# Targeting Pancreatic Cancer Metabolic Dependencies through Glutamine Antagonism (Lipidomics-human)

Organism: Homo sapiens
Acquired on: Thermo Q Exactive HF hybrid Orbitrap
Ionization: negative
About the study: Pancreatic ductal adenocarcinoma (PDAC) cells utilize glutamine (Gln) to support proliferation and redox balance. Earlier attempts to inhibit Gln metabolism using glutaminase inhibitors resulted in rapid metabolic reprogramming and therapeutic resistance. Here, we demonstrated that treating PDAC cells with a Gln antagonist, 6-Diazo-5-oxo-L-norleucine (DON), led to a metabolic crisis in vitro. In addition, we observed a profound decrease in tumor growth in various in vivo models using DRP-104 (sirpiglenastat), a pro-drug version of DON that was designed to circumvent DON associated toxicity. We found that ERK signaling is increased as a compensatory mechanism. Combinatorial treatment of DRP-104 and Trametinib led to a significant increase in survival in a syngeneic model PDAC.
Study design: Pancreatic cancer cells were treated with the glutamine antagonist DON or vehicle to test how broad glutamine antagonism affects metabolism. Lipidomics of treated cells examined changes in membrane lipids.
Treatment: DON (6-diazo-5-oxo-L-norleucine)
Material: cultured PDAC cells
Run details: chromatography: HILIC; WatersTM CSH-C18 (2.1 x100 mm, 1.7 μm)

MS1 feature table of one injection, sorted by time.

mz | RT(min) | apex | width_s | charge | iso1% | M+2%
277.9997 | 12.05 | 4.2e4 | 9 | - | - | -
114.9368 | 12.05 | 3.0e4 | 16 | - | - | -
231.0614 | 12.05 | 2.9e4 | 8 | - | - | -
93.0444 | 12.05 | 2.6e4 | 25 | - | - | -
306.1702 | 12.07 | 9.9e4 | 13 | - | - | -
94.9625 | 12.07 | 9.8e4 | 9 | - | - | -
247.0925 | 12.07 | 7.2e4 | 10 | - | - | -
90.9545 | 12.07 | 4.2e4 | 21 | - | - | -
100.9321 | 12.07 | 2.9e4 | 8 | - | - | -
76.9565 | 12.07 | 2.9e4 | 21 | - | - | -
111.0077 | 12.07 | 2.8e4 | 16 | - | - | -
114.9363 | 12.07 | 2.7e4 | 13 | - | - | -
404.1032 | 12.07 | 2.7e4 | 12 | - | - | -
159.9916 | 12.09 | 9.8e4 | 14 | - | - | -
121.4529 | 12.09 | 8.1e4 | 6 | - | - | -
468.1276 | 12.09 | 6.8e4 | 26 | 1 | 18 | -
77.7553 | 12.09 | 6.5e4 | 8 | - | - | -
243.0977 | 12.09 | 6.4e4 | 8 | - | - | -
77.7329 | 12.09 | 5.4e4 | 8 | - | - | -
173.0077 | 12.09 | 4.3e4 | 13 | - | - | -
72.0080 | 12.09 | 3.6e4 | 9 | - | - | -
195.0507 | 12.09 | 3.3e4 | 9 | - | - | -
354.0610 | 12.09 | 2.9e4 | 13 | - | - | -
164.0708 | 12.09 | 2.7e4 | 19 | - | - | -
215.0665 | 12.09 | 2.0e4 | 17 | - | - | -
217.0457 | 12.11 | 9.6e4 | 10 | - | - | -
273.0373 | 12.11 | 7.5e4 | 14 | - | - | -
172.9563 | 12.11 | 6.2e4 | 19 | - | - | -
305.0439 | 12.11 | 5.8e4 | 14 | - | - | -
121.4755 | 12.11 | 5.5e4 | 12 | - | - | -
173.0086 | 12.11 | 3.9e4 | 16 | - | - | -
260.0226 | 12.11 | 2.5e4 | 15 | - | - | -
170.9954 | 12.11 | 2.4e4 | 6 | - | - | -
172.0245 | 12.11 | 2.2e4 | 18 | - | - | -
111.0072 | 12.11 | 2.2e4 | 16 | - | - | -
159.9921 | 12.13 | 7.9e4 | 14 | - | - | -
171.0055 | 12.13 | 6.0e4 | 33 | - | - | -
417.0167 | 12.13 | 4.3e4 | 19 | - | - | -
309.0764 | 12.13 | 2.6e4 | 9 | - | - | -
312.8439 | 12.13 | 2.3e4 | 13 | - | - | -
528.0979 | 12.13 | 2.2e4 | 9 | - | - | -
320.0552 | 12.13 | 2.1e4 | 19 | - | - | -
96.9858 | 12.13 | 2.0e4 | 23 | - | - | -
77.7618 | 12.13 | 2.0e4 | 19 | - | - | -
468.9974 | 12.16 | 1.3e5 | 20 | 1 | 16 | -
121.4536 | 12.16 | 7.8e4 | 7 | - | - | -
77.7334 | 12.16 | 7.1e4 | 10 | - | - | -
426.0208 | 12.16 | 5.3e4 | 28 | - | - | -
192.0173 | 12.16 | 4.6e4 | 15 | - | - | -
524.0778 | 12.16 | 4.5e4 | 7 | - | - | -
170.9959 | 12.16 | 4.4e4 | 14 | - | - | -
138.9786 | 12.16 | 4.2e4 | 18 | - | - | -
77.7218 | 12.16 | 4.2e4 | 8 | - | - | -
107.9328 | 12.16 | 4.1e4 | 62 | - | - | -
302.5335 | 12.16 | 3.8e4 | 13 | - | - | -
373.0099 | 12.16 | 3.3e4 | 15 | - | - | -
413.9695 | 12.16 | 3.0e4 | 10 | - | - | -
406.0004 | 12.16 | 2.6e4 | 20 | - | - | -
278.9693 | 12.16 | 2.5e4 | 26 | - | - | -
456.0327 | 12.16 | 2.4e4 | 12 | - | - | -
77.7111 | 12.16 | 2.4e4 | 30 | - | - | -
77.7558 | 12.18 | 6.3e4 | 8 | - | - | -
114.9350 | 12.18 | 5.5e4 | 23 | - | - | -
649.0756 | 12.18 | 4.3e4 | 19 | - | - | -
77.7670 | 12.18 | 4.2e4 | 5 | - | - | -
637.0781 | 12.18 | 3.5e4 | 10 | 1 | 43 | -
232.0096 | 12.18 | 3.4e4 | 14 | - | - | -
114.0548 | 12.18 | 3.2e4 | 37 | - | - | -
114.0187 | 12.18 | 2.5e4 | 13 | - | - | -
655.1584 | 12.18 | 2.5e4 | 14 | - | - | -
262.0562 | 12.18 | 2.3e4 | 7 | - | - | -
77.7105 | 12.18 | 2.0e4 | 23 | - | - | -
306.0405 | 12.20 | 1.3e5 | 18 | 1 | 10 | -
687.0594 | 12.20 | 7.1e4 | 10 | 1 | 29 | -
259.0217 | 12.20 | 5.4e4 | 13 | - | - | -
77.7682 | 12.20 | 3.0e4 | 13 | - | - | -
96.9512 | 12.20 | 2.3e4 | 26 | - | - | -
390.8810 | 12.20 | 2.2e4 | 10 | - | - | -
121.4986 | 12.22 | 7.6e4 | 12 | - | - | -
129.0179 | 12.22 | 7.1e4 | 13 | - | - | -
121.4546 | 12.22 | 6.4e4 | 7 | - | - | -
311.7343 | 12.22 | 4.0e4 | 14 | - | - | -
314.3618 | 12.22 | 3.7e4 | 14 | - | - | -
77.7220 | 12.22 | 3.7e4 | 14 | - | - | -
78.9657 | 12.22 | 3.4e4 | 83 | - | - | -
524.0802 | 12.22 | 3.1e4 | 7 | - | - | -
546.9740 | 12.22 | 2.6e4 | 11 | - | - | -
339.0399 | 12.22 | 2.5e4 | 14 | - | - | -
322.0439 | 12.22 | 2.4e4 | 10 | - | - | -
125.0343 | 12.22 | 2.2e4 | 28 | - | - | -
191.0189 | 12.24 | 6.3e4 | 16 | - | - | -
309.0389 | 12.24 | 6.0e4 | 15 | - | - | -
77.7337 | 12.24 | 5.4e4 | 12 | - | - | -
121.0284 | 12.24 | 4.9e4 | 7 | - | - | -
393.0170 | 12.24 | 3.1e4 | 16 | - | - | -
288.0666 | 12.24 | 2.9e4 | 5 | - | - | -
613.1378 | 12.26 | 1.3e5 | 14 | 1 | 24 | -
121.4993 | 12.26 | 5.7e4 | 9 | - | - | -
156.9423 | 12.26 | 5.1e4 | 12 | - | - | -
121.4766 | 12.26 | 4.2e4 | 6 | - | - | -
